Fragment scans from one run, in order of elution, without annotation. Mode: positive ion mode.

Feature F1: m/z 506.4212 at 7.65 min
• 103.0389/39
• 104.1074/1000
• 105.1079/52
• 132.1025/277
• 137.1308/24
• 165.0916/39
• 184.0517/38
• 184.0750/339
• 243.2182/25
• 258.1274/27
• 327.2792/43
• 335.1779/31
• 355.2142/24
• 384.9615/30
• 492.3363/28
• 503.3654/27

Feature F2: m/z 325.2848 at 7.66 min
• 81.0675/146
• 91.0579/114
• 95.0867/459
• 97.1026/161
• 107.0850/224
• 109.1026/1000
• 119.0849/151
• 121.1019/150
• 123.1187/408
• 133.1001/152
• 135.1175/166
• 137.1333/145
• 147.1195/136
• 149.1345/193
• 151.1082/104
• 159.1182/124
• 161.1322/152
• 163.1441/193
• 173.1352/125
• 175.1504/148
• 176.1576/100
• 177.1285/123
• 187.1472/160
• 189.1637/128
• 193.1626/116
• 271.2388/82
• 289.2509/178
• 307.2589/130

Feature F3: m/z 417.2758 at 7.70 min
• 111.1054/278
• 123.1187/358
• 137.0622/700
• 159.1164/310
• 163.0196/212
• 165.0932/268
• 166.0979/369
• 176.0866/244
• 177.0905/647
• 179.0557/233
• 180.0861/223
• 181.0188/297
• 191.0997/218
• 241.1956/236
• 261.1029/273
• 315.2278/236
• 317.2445/342
• 319.2028/218
• 331.2296/278
• 337.2071/340
• 338.2099/326
• 355.2152/411
• 356.2266/411
• 357.2395/1000
• 359.2443/228
• 360.1790/223
• 401.2686/454
• 415.2436/690

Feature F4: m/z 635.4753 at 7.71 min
• 184.0718/41
• 223.0909/37
• 225.0808/56
• 261.0995/153
• 315.0949/37
• 317.1803/37
• 317.2065/73
• 319.2024/81
• 325.2037/58
• 334.1562/35
• 335.2497/53
• 337.1561/39
• 337.2040/460
• 338.2105/96
• 339.1943/167
• 340.1947/70
• 343.2281/37
• 353.2026/72
• 355.2165/1000
• 356.2201/153
• 357.1266/40
• 357.2372/46
• 369.1954/57
• 370.1856/42
• 373.2264/74
• 374.1918/41
• 379.2631/37
• 435.3289/39

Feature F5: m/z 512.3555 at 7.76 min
• 95.0866/65
• 104.1087/248
• 121.1017/73
• 125.0012/79
• 135.1167/212
• 136.0413/295
• 147.1182/107
• 154.0504/91
• 155.0140/61
• 159.1202/73
• 161.1335/88
• 184.0748/1000
• 185.0750/134
• 187.1485/77
• 189.1634/62
• 199.1504/50
• 201.1650/50
• 203.1796/58
• 215.1836/79
• 241.1947/77
• 258.1086/85
• 323.2715/118
• 339.2883/279
• 341.2864/123
• 342.2846/51
• 494.3321/175
• 495.3279/88
• 510.3614/57

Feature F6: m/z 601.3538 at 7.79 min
• 98.9853/41
• 123.1162/25
• 155.0123/128
• 261.0374/42
• 335.0713/24
• 341.3049/1000
• 342.3073/205
• 343.3102/34

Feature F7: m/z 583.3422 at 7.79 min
• 98.9849/321
• 134.9762/57
• 155.0113/1000
• 175.1573/51
• 184.0750/179
• 317.0545/124
• 341.3052/412
• 342.3095/184
• 558.0204/232

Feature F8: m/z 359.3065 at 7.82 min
• 93.0702/147
• 95.0862/515
• 105.0701/170
• 107.0865/657
• 109.1024/416
• 119.0857/169
• 121.1019/735
• 123.1174/163
• 133.1014/312
• 135.1172/1000
• 145.1045/167
• 147.1182/270
• 149.0974/151
• 149.1340/573
• 151.1138/173
• 161.1346/251
• 163.1495/375
• 175.1507/207
• 177.1281/249
• 177.1637/238
• 187.1493/173
• 189.1644/328
• 191.1434/139
• 195.1394/343
• 203.1796/251
• 249.1862/158
• 263.2009/164
• 323.2770/179

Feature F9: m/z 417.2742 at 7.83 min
• 93.0709/70
• 107.0879/63
• 119.0858/56
• 123.1167/57
• 135.1171/53
• 137.0622/304
• 145.0950/82
• 151.0845/60
• 152.1125/61
• 161.1376/67
• 163.0726/88
• 175.1498/129
• 177.0976/66
• 191.1104/224
• 195.1437/65
• 199.1517/65
• 201.1693/66
• 315.2285/1000
• 316.2340/251
• 323.2825/59
• 339.2288/423
• 340.2310/86
• 357.2419/660
• 358.2476/111
• 370.3099/471
• 371.3100/84
• 387.3404/89
• 415.2474/97

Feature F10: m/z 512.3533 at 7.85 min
• 104.1086/366
• 109.1025/241
• 121.1018/307
• 125.0011/216
• 135.1187/351
• 136.0409/583
• 147.1179/362
• 149.1337/439
• 154.0503/508
• 159.1191/214
• 161.1337/231
• 163.1493/303
• 177.1290/542
• 184.0745/1000
• 187.1478/192
• 189.1661/206
• 191.1429/243
• 213.1666/209
• 231.1781/175
• 236.0936/710
• 245.1915/192
• 250.1081/250
• 264.1262/188
• 318.1715/211
• 323.2725/473
• 341.2861/474
• 494.3269/583
• 495.3310/184

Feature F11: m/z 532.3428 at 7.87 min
• 128.1132/26
• 135.1151/30
• 136.0434/29
• 137.1322/22
• 150.0525/29
• 166.0506/57
• 216.1387/67
• 219.2132/30
• 242.1186/142
• 243.1243/23
• 246.0778/22
• 256.1706/27
• 260.1301/65
• 264.0915/50
• 326.2412/21
• 354.2411/292
• 355.2503/70
• 372.2523/1000
• 373.2572/244
• 374.2578/51
• 471.2859/23

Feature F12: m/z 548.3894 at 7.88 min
• 86.0974/27
• 104.1077/185
• 125.0010/49
• 184.0744/1000
• 185.0763/82
• 365.3040/21
• 530.3629/24

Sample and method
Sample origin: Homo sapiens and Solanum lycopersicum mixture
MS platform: maXis
Sample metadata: extract: 70/30 methanol/water, SPE Oasis HLB; serum percent: 50; material: mixture of human serum (NIST SRM 1950), human fecal extracts and tomato seedling extract
Dataset: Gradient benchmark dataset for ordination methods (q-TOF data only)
